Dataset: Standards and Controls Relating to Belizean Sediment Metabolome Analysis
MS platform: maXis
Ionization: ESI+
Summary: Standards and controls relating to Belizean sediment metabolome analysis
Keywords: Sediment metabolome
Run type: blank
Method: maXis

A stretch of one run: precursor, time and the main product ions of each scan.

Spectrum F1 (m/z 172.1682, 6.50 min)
peaks = {
    88.0627: 3,
    88.0772: 3,
    102.0883: 5,
    102.9670: 2,
    114.0898: 2,
    116.1039: 1,
    132.0100: 2,
    142.1196: 2,
    143.9970: 2,
    145.0985: 3,
    150.0126: 6,
    153.0248: 2,
    153.1213: 2,
    155.0807: 2,
    161.0229: 3,
    164.0635: 1,
    172.1686: 100
}

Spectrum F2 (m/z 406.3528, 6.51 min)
peaks = {
    99.0397: 4,
    146.1159: 4,
    169.1572: 3,
    217.0303: 5,
    227.1302: 4,
    230.9572: 6,
    247.0339: 4,
    248.1323: 4,
    252.8997: 4,
    256.2688: 4,
    261.0970: 5,
    266.2567: 4,
    283.0118: 4,
    288.9971: 4,
    293.0471: 4,
    297.1878: 5,
    297.9274: 4,
    300.2909: 17,
    301.2931: 6,
    301.3233: 4,
    304.2929: 4,
    323.1362: 5,
    344.3149: 9,
    347.0311: 3,
    358.1147: 4,
    373.1030: 3,
    378.1935: 5,
    381.1211: 3,
    384.1039: 4,
    384.1340: 6,
    386.0978: 4,
    386.1358: 6,
    388.3479: 4,
    399.7461: 5,
    404.2679: 4,
    406.3517: 100
}

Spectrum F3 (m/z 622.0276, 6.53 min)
peaks = {
    101.0024: 10,
    111.0621: 9,
    125.9683: 9,
    141.0034: 9,
    163.0721: 12,
    171.9518: 9,
    180.9631: 13,
    228.9059: 9,
    243.9354: 9,
    278.0250: 9,
    352.0155: 10,
    353.0919: 9,
    368.3239: 13,
    396.1453: 9,
    421.2195: 14,
    430.7069: 10,
    443.1273: 13,
    459.0613: 9,
    475.5408: 14,
    478.0390: 9,
    490.8356: 18,
    498.0666: 13,
    517.2820: 10,
    520.4088: 10,
    540.0124: 13,
    549.5220: 9,
    573.6862: 11,
    580.0775: 9,
    580.5490: 10,
    591.4097: 11,
    602.0772: 13,
    611.6976: 11,
    618.3071: 9,
    619.3609: 11,
    619.4013: 11,
    622.0231: 100
}

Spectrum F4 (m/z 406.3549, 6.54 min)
peaks = {
    85.0988: 5,
    132.1012: 6,
    145.0173: 9,
    146.1163: 5,
    188.1001: 7,
    197.1273: 5,
    199.1275: 7,
    207.0924: 5,
    217.1287: 5,
    217.1690: 5,
    256.2617: 17,
    257.2614: 6,
    263.1231: 6,
    277.1009: 6,
    277.1779: 7,
    284.0108: 5,
    284.9524: 7,
    292.8754: 7,
    300.2883: 9,
    306.8551: 6,
    308.0109: 8,
    316.9722: 6,
    317.0392: 5,
    327.0793: 8,
    328.1181: 7,
    330.2160: 7,
    344.3219: 10,
    345.1263: 6,
    355.0518: 6,
    369.1999: 6,
    375.3547: 5,
    376.0952: 6,
    389.7336: 5,
    399.7379: 5,
    404.2094: 10,
    406.3498: 100
}

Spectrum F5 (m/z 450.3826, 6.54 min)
peaks = {
    120.9883: 16,
    155.1443: 5,
    169.1606: 9,
    181.0471: 5,
    195.1102: 7,
    203.0881: 5,
    207.0983: 4,
    223.0732: 4,
    256.2656: 10,
    257.2108: 4,
    257.2697: 11,
    265.1072: 5,
    289.2315: 6,
    293.0519: 6,
    296.0671: 8,
    300.2953: 4,
    302.0813: 5,
    339.2206: 4,
    344.3173: 19,
    345.3128: 10,
    350.6641: 7,
    359.1951: 5,
    386.1361: 5,
    393.0999: 5,
    404.1366: 7,
    407.0781: 11,
    409.2055: 6,
    416.1181: 5,
    418.1583: 5,
    428.9712: 5,
    430.2688: 4,
    432.3807: 5,
    433.1511: 4,
    441.3073: 4,
    447.1636: 6,
    450.3788: 100
}

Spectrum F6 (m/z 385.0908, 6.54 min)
peaks = {
    114.0515: 22,
    124.9905: 25,
    139.0736: 20,
    148.9886: 23,
    149.0207: 48,
    150.0181: 16,
    163.1431: 26,
    172.0266: 18,
    177.1091: 25,
    177.9846: 21,
    193.0458: 95,
    194.0314: 23,
    194.0659: 24,
    225.0318: 15,
    226.9950: 21,
    237.0726: 15,
    238.0692: 16,
    241.1254: 15,
    266.9943: 16,
    280.2525: 15,
    284.9821: 21,
    291.1565: 21,
    295.1202: 19,
    302.0642: 25,
    312.2539: 17,
    319.1714: 19,
    320.2616: 33,
    323.1453: 21,
    341.0608: 62,
    346.1299: 22,
    359.0766: 100,
    360.0728: 25,
    364.1006: 27,
    383.1697: 17,
    383.2080: 24,
    383.2520: 17
}

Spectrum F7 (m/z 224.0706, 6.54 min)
peaks = {
    131.9476: 9,
    143.9742: 9,
    143.9977: 9,
    146.0559: 5,
    148.9930: 8,
    149.0237: 53,
    162.0506: 10,
    162.9764: 7,
    163.1054: 7,
    177.0498: 14,
    184.9719: 8,
    186.0045: 8,
    190.9965: 9,
    196.0755: 13,
    200.9691: 10,
    202.9992: 13,
    224.0710: 100
}

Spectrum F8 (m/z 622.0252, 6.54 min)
peaks = {
    146.9749: 8,
    152.0549: 7,
    175.0779: 7,
    210.1262: 7,
    246.9174: 10,
    259.1689: 6,
    274.9418: 6,
    290.9306: 6,
    317.1135: 6,
    332.9306: 6,
    345.0231: 6,
    351.9678: 7,
    359.2067: 7,
    361.1189: 7,
    363.9456: 8,
    373.9699: 11,
    381.1003: 7,
    386.0638: 6,
    395.9854: 6,
    407.9846: 8,
    439.8446: 6,
    449.0967: 7,
    455.9789: 6,
    478.0874: 6,
    487.0212: 6,
    492.8803: 6,
    509.1987: 6,
    509.2420: 6,
    523.0264: 6,
    531.5035: 8,
    531.6186: 6,
    539.9983: 8,
    558.0087: 14,
    558.0664: 7,
    579.0555: 7,
    622.0303: 100
}

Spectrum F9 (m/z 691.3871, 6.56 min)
peaks = {
    163.0627: 7,
    163.0708: 9,
    170.1603: 4,
    177.0875: 74,
    177.1566: 5,
    178.0866: 7,
    207.0977: 100,
    239.1221: 10,
    242.1034: 4,
    253.1397: 7,
    269.1303: 16,
    283.1479: 38,
    315.1724: 9,
    327.1055: 4,
    329.1859: 4,
    329.2646: 5,
    345.1917: 30,
    346.1897: 4,
    356.0745: 6,
    359.1704: 4,
    359.2036: 24,
    360.2001: 5,
    377.1117: 4,
    377.2095: 11,
    513.8586: 5,
    597.3248: 24,
    598.3235: 10,
    599.2355: 5,
    627.3336: 13,
    629.3495: 5,
    659.3575: 14,
    673.1243: 5,
    688.4894: 8
}

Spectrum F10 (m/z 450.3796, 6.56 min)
peaks = {
    169.1609: 5,
    176.0210: 5,
    177.0944: 6,
    183.0382: 5,
    206.0746: 7,
    238.2412: 5,
    239.1455: 6,
    240.9570: 8,
    256.2644: 6,
    257.2688: 5,
    300.2874: 11,
    301.2909: 5,
    310.9600: 5,
    310.9924: 8,
    328.1233: 5,
    342.1707: 6,
    344.3104: 15,
    362.1505: 6,
    368.9442: 5,
    372.6892: 6,
    378.2213: 5,
    388.3302: 7,
    388.4137: 5,
    394.1014: 5,
    402.8495: 5,
    405.1393: 5,
    407.3010: 6,
    408.1574: 5,
    409.0811: 8,
    426.7034: 5,
    431.1318: 6,
    433.2414: 6,
    435.6794: 7,
    442.9579: 5,
    448.1760: 5,
    450.3829: 100
}

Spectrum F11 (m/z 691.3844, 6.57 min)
peaks = {
    150.0741: 4,
    163.0725: 20,
    167.0668: 5,
    177.0869: 79,
    178.0883: 9,
    207.0973: 100,
    269.1348: 14,
    271.7220: 4,
    281.0476: 4,
    283.1493: 56,
    284.1522: 8,
    285.1557: 4,
    313.1588: 5,
    315.1851: 6,
    329.1914: 4,
    339.8842: 4,
    345.1831: 18,
    359.2031: 27,
    377.2071: 4,
    494.8958: 5,
    551.2725: 5,
    597.3182: 13,
    627.3281: 16,
    628.3297: 5,
    629.3459: 6,
    659.3625: 25,
    660.3531: 8,
    660.4068: 5,
    673.3964: 4,
    688.4714: 12
}

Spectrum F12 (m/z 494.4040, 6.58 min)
peaks = {
    103.0086: 5,
    108.0387: 6,
    145.8953: 4,
    162.0872: 4,
    171.0254: 6,
    199.0193: 7,
    238.0774: 4,
    247.0487: 6,
    253.9973: 7,
    256.2679: 16,
    264.1799: 9,
    271.0338: 4,
    300.2865: 10,
    300.3138: 7,
    301.2859: 5,
    302.9198: 4,
    310.2403: 4,
    315.0747: 8,
    321.1687: 5,
    322.0196: 8,
    326.9443: 4,
    359.2387: 4,
    364.0023: 6,
    376.0408: 6,
    385.1669: 5,
    388.3279: 7,
    395.1805: 7,
    399.1532: 5,
    408.0185: 6,
    423.1491: 4,
    428.1399: 5,
    433.3448: 4,
    451.9800: 4,
    476.3868: 4,
    491.3314: 5,
    494.4053: 100
}

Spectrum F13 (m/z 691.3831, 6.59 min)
peaks = {
    163.0718: 21,
    164.0683: 6,
    177.0877: 84,
    178.0858: 7,
    207.0985: 100,
    208.0949: 14,
    223.1265: 8,
    231.0815: 8,
    239.1237: 15,
    253.1401: 16,
    269.1319: 17,
    283.1483: 74,
    283.1846: 8,
    284.1527: 12,
    301.1580: 6,
    315.1815: 25,
    316.1754: 7,
    329.1886: 14,
    345.1825: 12,
    359.2009: 57,
    360.2073: 16,
    363.2016: 7,
    377.2122: 24,
    475.2283: 9,
    521.2606: 6,
    597.3172: 28,
    627.3369: 46,
    628.3333: 12,
    646.0477: 6,
    659.3604: 38,
    660.3593: 19,
    672.5242: 13,
    673.3735: 19,
    674.3859: 8,
    688.4846: 13,
    689.4881: 8
}

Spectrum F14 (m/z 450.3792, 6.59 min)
peaks = {
    143.0007: 3,
    156.1498: 2,
    163.0655: 2,
    177.0840: 5,
    212.2433: 3,
    256.2617: 18,
    258.2758: 3,
    265.8966: 2,
    267.0319: 2,
    271.3210: 2,
    282.1985: 2,
    284.1336: 2,
    286.0378: 2,
    292.2206: 2,
    300.0852: 2,
    300.2919: 17,
    301.2963: 3,
    317.0331: 2,
    319.8193: 3,
    323.0417: 2,
    336.1575: 2,
    344.3289: 6,
    347.1521: 3,
    357.1736: 2,
    376.1245: 2,
    388.3491: 7,
    389.3377: 2,
    407.0728: 12,
    408.1347: 2,
    409.0898: 2,
    414.2954: 2,
    432.3574: 5,
    433.3680: 3,
    435.8104: 2,
    436.4934: 2,
    450.3788: 100
}

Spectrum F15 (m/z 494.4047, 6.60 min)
peaks = {
    89.0564: 5,
    133.0799: 3,
    145.0671: 6,
    155.0015: 4,
    176.1273: 4,
    199.1668: 3,
    256.2650: 13,
    257.2663: 3,
    259.0763: 4,
    300.2867: 3,
    301.2983: 4,
    328.9488: 3,
    340.0043: 5,
    342.7413: 4,
    344.3127: 3,
    356.1462: 4,
    358.1794: 6,
    388.3403: 8,
    396.0038: 4,
    398.1309: 5,
    408.1082: 5,
    417.1479: 4,
    425.6886: 3,
    432.3720: 8,
    433.0166: 3,
    434.1253: 5,
    445.1175: 4,
    446.0692: 4,
    448.0506: 3,
    449.0914: 3,
    452.3038: 5,
    476.3979: 5,
    484.8257: 4,
    489.8378: 5,
    490.1968: 4,
    494.4033: 100
}

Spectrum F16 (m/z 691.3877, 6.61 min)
peaks = {
    136.9170: 9,
    144.1056: 8,
    163.0711: 27,
    177.0877: 97,
    177.1208: 7,
    207.0991: 100,
    215.0833: 9,
    221.0095: 9,
    232.9558: 8,
    239.0914: 7,
    239.1233: 12,
    253.1405: 15,
    270.1382: 12,
    283.1501: 40,
    284.1455: 9,
    312.9284: 7,
    315.1789: 20,
    327.0186: 7,
    329.1878: 7,
    345.1934: 11,
    359.1236: 8,
    359.2043: 36,
    407.0648: 10,
    443.6968: 8,
    484.1405: 9,
    521.2686: 13,
    551.2573: 7,
    597.2978: 12,
    628.3339: 14,
    659.3466: 28,
    660.3594: 9,
    670.3202: 8,
    673.3695: 14,
    680.9620: 10,
    688.4880: 19,
    689.4899: 9
}

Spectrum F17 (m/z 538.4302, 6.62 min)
peaks = {
    133.0816: 6,
    151.1348: 5,
    188.0966: 5,
    193.0658: 7,
    210.9222: 5,
    235.0589: 5,
    237.1116: 6,
    240.2555: 7,
    256.2592: 5,
    274.9225: 5,
    284.2368: 7,
    292.8438: 5,
    300.0195: 6,
    300.2856: 9,
    302.2894: 6,
    344.3175: 5,
    385.0412: 8,
    386.4723: 5,
    388.3416: 12,
    391.0538: 6,
    393.0632: 5,
    417.1694: 5,
    431.9563: 6,
    433.3624: 7,
    434.3705: 5,
    470.0936: 5,
    476.3871: 5,
    498.4929: 5,
    501.8839: 5,
    507.5057: 5,
    523.2923: 6,
    523.3581: 5,
    531.5291: 5,
    535.3936: 5,
    536.2498: 5,
    538.4334: 100
}

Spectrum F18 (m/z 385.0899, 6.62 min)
peaks = {
    121.0244: 2,
    134.9763: 2,
    139.0429: 2,
    147.0842: 4,
    149.0224: 10,
    149.1304: 2,
    155.0984: 2,
    176.0373: 2,
    179.0644: 2,
    187.1381: 2,
    193.0487: 43,
    233.1491: 3,
    237.0433: 2,
    237.0733: 8,
    238.0784: 4,
    243.1216: 2,
    248.0058: 2,
    254.1072: 2,
    272.0761: 3,
    297.0328: 4,
    303.1571: 2,
    312.1455: 2,
    329.0966: 3,
    341.0641: 13,
    341.2799: 2,
    342.0692: 6,
    355.3029: 2,
    359.0160: 2,
    359.0765: 21,
    363.0308: 2,
    368.1841: 2,
    381.7602: 2,
    385.0934: 100
}

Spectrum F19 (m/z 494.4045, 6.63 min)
peaks = {
    101.0555: 1,
    124.9936: 1,
    143.0734: 2,
    149.0180: 1,
    169.1567: 2,
    190.1369: 1,
    195.0278: 1,
    207.0657: 1,
    228.0565: 1,
    228.1673: 1,
    238.2540: 3,
    251.1244: 1,
    256.2614: 10,
    257.2774: 1,
    272.0454: 1,
    286.0662: 1,
    289.0240: 1,
    300.2910: 7,
    301.2912: 1,
    302.2179: 1,
    341.1073: 1,
    344.3162: 13,
    345.3219: 2,
    346.0108: 1,
    346.3190: 1,
    388.3448: 6,
    389.1256: 1,
    389.3416: 1,
    413.1235: 1,
    415.0312: 1,
    432.3803: 2,
    473.0707: 1,
    477.3011: 1,
    481.1016: 1,
    492.3967: 1,
    494.4048: 100
}

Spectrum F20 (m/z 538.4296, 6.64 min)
peaks = {
    132.1047: 3,
    133.0831: 3,
    153.0821: 3,
    153.1031: 3,
    155.0901: 3,
    165.0814: 2,
    169.1612: 4,
    177.1003: 2,
    188.9650: 5,
    238.2522: 4,
    256.2585: 3,
    291.1974: 3,
    300.2951: 5,
    325.0290: 3,
    344.3169: 3,
    345.3159: 2,
    362.3294: 2,
    370.2188: 2,
    379.8098: 4,
    388.3470: 10,
    389.1754: 3,
    432.3693: 3,
    451.4776: 2,
    462.0695: 3,
    467.0619: 4,
    476.0974: 3,
    477.3989: 2,
    486.2856: 3,
    491.8456: 3,
    498.4809: 2,
    507.5012: 3,
    509.9870: 2,
    517.0460: 3,
    517.9978: 2,
    528.4955: 2,
    538.4343: 100
}

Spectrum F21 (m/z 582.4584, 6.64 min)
peaks = {
    89.0574: 5,
    169.1605: 3,
    176.1306: 4,
    185.1297: 3,
    195.9658: 4,
    207.1256: 5,
    221.0830: 3,
    252.9917: 3,
    259.2028: 4,
    273.0738: 4,
    300.2914: 8,
    344.3061: 8,
    345.3066: 5,
    354.1422: 4,
    359.0756: 4,
    388.3388: 13,
    418.0446: 6,
    432.3568: 4,
    437.2495: 6,
    454.1169: 3,
    466.9884: 3,
    477.4350: 5,
    482.6549: 4,
    528.2216: 3,
    534.0255: 4,
    539.3560: 4,
    540.9938: 5,
    543.2178: 4,
    550.5107: 5,
    559.0536: 3,
    561.5059: 5,
    564.1080: 5,
    565.8211: 3,
    579.2406: 5,
    580.8626: 5,
    582.4614: 100
}

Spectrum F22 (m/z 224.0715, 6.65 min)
peaks = {
    112.0743: 11,
    115.0143: 12,
    130.9591: 6,
    131.0004: 12,
    149.0187: 52,
    150.0257: 30,
    167.0298: 11,
    169.9501: 5,
    177.0495: 34,
    182.1255: 11,
    182.9956: 8,
    183.9888: 11,
    196.0767: 22,
    200.0190: 7,
    207.0616: 9,
    224.0702: 100
}

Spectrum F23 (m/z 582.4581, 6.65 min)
peaks = {
    102.0885: 8,
    156.1003: 6,
    157.1182: 6,
    163.1232: 5,
    169.1606: 4,
    190.1484: 4,
    215.1271: 6,
    253.1398: 4,
    256.2666: 7,
    266.9743: 4,
    268.2033: 6,
    277.1747: 6,
    283.0115: 8,
    303.0068: 5,
    344.3160: 13,
    345.1628: 6,
    345.3005: 7,
    369.2558: 6,
    372.0084: 7,
    386.0875: 5,
    388.3474: 15,
    432.3699: 6,
    441.0902: 5,
    453.1885: 5,
    454.5086: 4,
    476.4120: 5,
    500.0675: 5,
    507.4969: 8,
    516.1102: 5,
    534.9486: 5,
    547.3207: 5,
    556.5914: 7,
    566.2550: 6,
    577.9073: 5,
    580.4226: 5,
    582.4610: 100
}

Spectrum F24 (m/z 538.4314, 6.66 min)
peaks = {
    151.0331: 1,
    219.1420: 1,
    231.9736: 1,
    254.9895: 1,
    256.2586: 6,
    257.2690: 3,
    267.0116: 1,
    300.2915: 7,
    301.2875: 2,
    344.3135: 6,
    344.7263: 1,
    345.3153: 1,
    355.0686: 1,
    372.7662: 1,
    375.0629: 1,
    388.3394: 1,
    389.3564: 1,
    427.0782: 1,
    432.3697: 6,
    433.3705: 1,
    434.1606: 1,
    476.3952: 2,
    481.0042: 1,
    494.0433: 1,
    498.4814: 1,
    499.0206: 1,
    502.6976: 1,
    507.4936: 3,
    511.0923: 1,
    512.3583: 1,
    518.2043: 1,
    520.3041: 1,
    520.4198: 4,
    520.6311: 1,
    535.3031: 1,
    538.4327: 100
}

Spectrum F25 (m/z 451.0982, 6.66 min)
peaks = {
    107.9656: 4,
    167.9952: 5,
    169.1564: 12,
    177.0935: 5,
    190.0076: 4,
    191.0318: 4,
    193.0475: 6,
    195.1018: 10,
    218.0963: 5,
    221.1543: 5,
    256.2616: 15,
    285.0366: 6,
    300.0574: 4,
    300.2918: 7,
    306.9822: 4,
    308.0409: 4,
    334.1010: 7,
    357.1257: 7,
    378.1367: 5,
    389.3683: 4,
    400.1630: 4,
    407.0730: 6,
    408.0136: 4,
    408.0721: 10,
    413.0698: 4,
    414.3073: 6,
    417.3632: 5,
    425.9823: 4,
    433.2511: 5,
    439.6705: 4,
    439.7472: 4,
    444.1521: 4,
    448.2701: 7,
    449.2628: 4,
    449.3361: 6,
    451.1009: 100
}

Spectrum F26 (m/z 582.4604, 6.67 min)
peaks = {
    133.0831: 4,
    169.1581: 5,
    175.0846: 5,
    183.0360: 5,
    212.2347: 3,
    228.1932: 4,
    236.0479: 4,
    240.2683: 7,
    274.2205: 4,
    280.1014: 3,
    294.0998: 3,
    294.9672: 4,
    300.2904: 6,
    318.9441: 4,
    321.0981: 3,
    344.2736: 3,
    344.3176: 14,
    345.2750: 4,
    345.3182: 6,
    359.1795: 4,
    383.1938: 4,
    388.3405: 11,
    432.3614: 7,
    476.3963: 7,
    477.3947: 9,
    492.1194: 3,
    493.1680: 4,
    497.2158: 4,
    520.2408: 4,
    522.4095: 3,
    525.0398: 3,
    525.5685: 4,
    531.5017: 5,
    572.3956: 4,
    580.2797: 5,
    582.4547: 100
}

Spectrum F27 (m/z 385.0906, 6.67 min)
peaks = {
    130.9187: 2,
    149.0234: 23,
    150.0240: 3,
    157.0901: 2,
    172.1433: 3,
    192.9892: 2,
    193.0489: 43,
    194.0492: 2,
    212.0655: 2,
    213.9322: 2,
    237.0750: 20,
    238.0783: 3,
    297.0401: 4,
    310.2106: 2,
    313.0677: 5,
    314.0656: 2,
    319.2322: 2,
    325.2767: 3,
    341.0663: 15,
    342.0657: 7,
    343.0777: 3,
    350.2356: 3,
    359.0154: 2,
    359.0759: 14,
    360.0756: 5,
    360.1023: 2,
    383.2509: 3,
    385.0908: 100
}

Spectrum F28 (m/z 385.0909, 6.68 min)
peaks = {
    95.0841: 1,
    121.0273: 2,
    149.0227: 8,
    163.0706: 1,
    168.0765: 1,
    175.0384: 1,
    177.0521: 3,
    193.0490: 29,
    194.0509: 3,
    195.0607: 2,
    237.0764: 7,
    238.0780: 2,
    263.0547: 1,
    269.0390: 1,
    297.0408: 3,
    313.0681: 2,
    314.0753: 2,
    341.0615: 11,
    342.0641: 3,
    359.0764: 14,
    360.0884: 3,
    361.0809: 1,
    362.0657: 1,
    385.0912: 100
}

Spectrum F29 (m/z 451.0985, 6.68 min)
peaks = {
    111.1133: 1,
    133.0844: 1,
    140.0740: 2,
    147.0967: 2,
    171.1265: 2,
    175.8303: 1,
    195.0963: 2,
    199.0129: 4,
    207.1006: 2,
    212.2440: 2,
    239.0742: 1,
    248.9439: 2,
    257.2661: 1,
    269.1372: 1,
    272.0413: 1,
    284.1519: 1,
    285.0274: 2,
    287.9733: 2,
    320.9609: 1,
    328.1422: 2,
    349.1166: 1,
    369.2285: 1,
    381.1234: 1,
    388.3591: 2,
    396.2098: 1,
    400.1622: 2,
    404.1846: 1,
    407.1489: 2,
    408.0677: 3,
    413.0761: 2,
    424.0448: 1,
    426.1006: 1,
    431.1211: 2,
    432.2928: 1,
    437.0807: 2,
    451.0998: 100
}

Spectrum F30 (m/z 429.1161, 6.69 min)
peaks = {
    149.0218: 14,
    171.1128: 2,
    171.1416: 2,
    172.1416: 2,
    193.0504: 15,
    194.0479: 3,
    201.0140: 3,
    219.0624: 3,
    237.0712: 5,
    275.1935: 2,
    283.1534: 2,
    297.0426: 3,
    327.0885: 2,
    341.0668: 11,
    342.0683: 4,
    359.0718: 8,
    360.0731: 3,
    368.1451: 2,
    385.0890: 39,
    386.0939: 15,
    387.0916: 5,
    389.0379: 2,
    402.0729: 2,
    403.1472: 2,
    427.0817: 2,
    427.1278: 2,
    429.1193: 100
}
